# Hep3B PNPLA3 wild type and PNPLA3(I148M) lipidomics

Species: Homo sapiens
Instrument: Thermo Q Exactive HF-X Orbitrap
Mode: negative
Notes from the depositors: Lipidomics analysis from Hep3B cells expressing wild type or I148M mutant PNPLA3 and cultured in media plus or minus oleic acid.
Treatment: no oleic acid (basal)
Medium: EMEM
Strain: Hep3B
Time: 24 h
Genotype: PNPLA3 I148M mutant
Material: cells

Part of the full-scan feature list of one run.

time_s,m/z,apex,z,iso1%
971,657.4748,9.3e4,-,-
971,663.6131,8.7e4,-,-
971,952.5593,4.3e4,-,-
972,649.5138,1.3e5,-,-
972,1026.5655,4.6e4,-,-
972,660.5943,6.2e4,1,62
972,242.9944,5.6e4,-,-
973,1274.7961,9.4e4,1,86
973,1510.9357,9.2e4,1,75
973,752.6029,8.2e4,-,-
973,658.4777,4.5e4,-,-
973,831.5889,4.0e4,-,-
974,764.6027,2.8e5,1,49
974,684.6158,6.9e4,1,65
974,694.5956,5.1e4,-,-
975,696.6159,1.5e5,1,36
975,778.6407,7.0e4,-,-
976,760.6103,8.6e4,-,-
976,792.6147,4.4e4,-,-
976,838.6336,4.2e4,-,-
977,1307.8565,1.8e5,1,73
977,710.6520,5.9e4,-,-
977,686.5091,4.3e4,-,-
978,267.0099,4.1e4,-,-
979,640.5897,5.8e4,1,65
980,868.6883,3.1e5,1,74
980,830.6734,9.0e4,-,-
980,874.6646,4.4e4,-,-
980,1123.6085,4.0e4,-,-
980,783.6140,3.9e4,-,-
980,797.6553,3.1e5,1,55
980,993.6507,2.5e5,1,62
980,1061.6375,1.4e5,-,-
980,642.5602,8.9e4,1,45
980,1129.6250,6.4e4,1,67
980,971.6556,5.2e4,1,59
980,750.5873,4.8e4,-,-
980,658.6143,3.9e4,-,-
981,894.6190,1.2e5,1,51
981,710.6272,1.1e5,1,69
981,987.6344,8.3e4,1,78
981,778.6175,7.9e4,1,52
982,1034.7368,3.1e5,1,56
982,1055.6207,5.9e4,1,76
982,606.5835,4.9e4,-,-
982,941.6376,4.1e4,1,85
983,920.6373,7.0e4,1,44
983,1062.6417,5.9e4,-,-
983,634.5782,4.9e4,-,-
983,988.7325,4.5e4,1,53
983,430.0690,4.1e4,-,-
984,734.5932,7.2e4,-,-
984,666.6046,6.8e4,1,67
985,1051.8278,1.1e5,1,69
986,850.6337,1.9e5,1,55
986,983.8409,1.2e5,1,74
986,1221.8203,9.9e4,1,74
987,779.5503,5.0e4,-,-
987,1175.8162,4.0e4,-,-
988,1134.7859,2.8e5,1,69
988,1316.7679,2.0e5,1,62
988,812.6192,1.8e5,-,-
988,1170.7653,1.3e5,1,73
988,1384.7553,7.1e4,1,64
988,711.5603,4.4e4,-,-
988,830.6076,2.6e5,1,52
988,1494.9402,1.0e5,1,85
988,1264.7520,5.4e4,1,67
988,1197.7852,4.7e4,-,-
988,1310.7493,4.2e4,1,86
988,1332.7374,4.0e4,-,-
988,595.3254,3.9e4,-,-
989,737.5801,6.9e4,1,56
989,1044.7570,5.3e4,-,-
990,760.6083,2.8e5,1,57
990,873.6984,1.2e5,-,-
990,214.3764,6.0e4,-,-
990,682.5950,4.2e4,-,-
992,910.6599,3.2e5,1,65
992,834.6787,2.1e5,1,29
992,796.6682,1.2e5,-,-
992,481.3324,1.1e5,-,-
992,792.5812,5.2e4,1,58
992,249.0326,4.1e4,-,-
993,874.7000,3.6e5,1,60
993,668.5763,1.6e5,1,50
993,632.5986,1.4e5,1,42
993,695.5952,9.2e4,1,62
993,685.5431,8.5e4,-,-
993,939.6807,7.9e4,-,-
993,852.6942,7.8e4,1,58
993,966.6862,6.6e4,1,70
993,863.6373,5.1e4,-,-
993,828.6934,4.7e4,-,-
993,942.6871,4.5e4,1,55
993,248.9451,4.2e4,-,-
993,297.2434,4.2e4,-,-
993,978.6461,4.0e4,1,76
994,1291.8621,2.4e5,1,64
994,753.5324,5.0e4,-,-
995,1165.7661,6.5e4,1,66
996,662.6099,4.1e4,-,-
996,730.5765,1.8e5,1,43
996,776.6031,8.9e4,-,-
996,708.6150,7.3e4,-,-
998,824.6183,3.7e5,1,55
998,1208.8247,5.0e4,-,-
998,720.5890,4.3e4,-,-
998,1613.3688,4.2e4,1,88
999,1397.8872,8.6e4,1,81
1000,728.6417,1.9e5,1,32
1000,624.5937,1.1e5,-,-
1000,736.5852,8.5e4,-,-
1000,372.9016,5.2e4,-,-
1001,848.6166,3.7e5,1,47
1001,786.6013,2.2e5,1,43
1001,796.6295,1.4e5,-,-
1001,667.6074,8.9e4,-,-
1001,831.5956,4.6e4,-,-
1001,486.0029,4.2e4,-,-
1002,248.9725,1.5e5,-,-
1002,1340.2404,1.3e5,-,-
1002,687.3408,8.6e4,-,-
1002,972.7375,8.5e4,-,-
1002,302.8282,5.8e4,-,-
1002,791.5375,4.9e4,-,-
1003,778.6589,1.5e5,1,53
1003,214.3724,1.3e5,-,-
1003,1330.2121,1.1e5,1,64
1003,666.5102,8.2e4,-,-
1003,719.5867,7.8e4,-,-
1003,277.1446,5.3e4,-,-
1003,288.1399,5.1e4,-,-
1003,877.6998,4.8e4,-,-
1003,314.1123,4.6e4,-,-
1003,975.6335,4.6e4,-,-
1003,870.6624,4.4e4,-,-
1003,302.8320,4.0e4,-,-
1003,362.9411,4.0e4,-,-
1004,654.6053,1.4e5,-,-
1004,692.2861,1.3e5,-,-
1004,214.3757,9.8e4,-,-
1004,876.6509,8.0e4,1,58
1004,874.6547,6.8e4,-,-
1004,760.2222,6.2e4,-,-
1004,280.9830,5.9e4,-,-
1004,274.9769,5.5e4,-,-
1004,271.1916,4.7e4,-,-
1004,938.6850,4.6e4,-,-
1004,584.5330,4.4e4,-,-
1004,582.8810,4.3e4,-,-
1004,294.9822,4.0e4,-,-
1005,785.6524,1.6e5,1,50
1005,900.6677,8.7e4,-,-
1005,1086.7291,6.3e4,-,-
1005,897.6417,4.5e4,-,-
1005,962.6874,4.5e4,-,-
1006,858.6251,1.0e5,1,65
1006,722.5915,7.3e4,-,-
1006,797.6501,4.7e4,-,-
1006,348.9541,4.4e4,-,-
1006,826.6776,3.0e5,1,60
1006,940.6704,2.8e5,1,48
1006,991.9031,1.2e5,1,70
1006,862.6547,1.1e5,1,45
1006,1001.8429,5.9e4,-,-
1006,868.6885,5.7e4,-,-
1006,874.5948,4.4e4,-,-
1008,1059.8913,9.9e4,1,85
1008,896.6363,7.8e4,-,-
1008,1126.8517,7.8e4,-,-
1008,732.5920,7.3e4,1,49
1008,1125.8481,5.8e4,-,-
1008,758.6073,1.7e5,1,46
1008,763.6044,8.7e4,-,-
1008,723.5942,5.2e4,-,-
1009,981.6510,1.3e5,1,57
1010,1182.8098,1.1e5,1,81
1010,900.6498,1.0e5,-,-
1010,996.6813,4.5e4,-,-
1011,836.6967,1.2e5,-,-
1011,452.9228,9.4e4,-,-
1011,899.6956,7.1e4,-,-
1011,1049.6383,6.4e4,-,-
1011,1018.6785,4.0e4,-,-
1012,678.6042,7.7e4,1,45
1012,230.9859,4.2e4,-,-
1012,297.0591,3.9e4,-,-
1013,752.6421,6.4e4,-,-
1013,368.9615,6.2e4,-,-
1014,300.0965,1.3e5,-,-
1014,229.9057,5.7e4,-,-
1015,741.6521,1.0e5,-,-
1015,708.6080,7.2e4,-,-
1015,809.6390,7.1e4,1,60
1015,874.6569,4.4e4,-,-
1015,672.6301,3.9e4,-,-
1016,936.6715,5.5e4,-,-
1017,824.6187,1.2e5,-,-
1017,520.9101,9.7e4,-,-
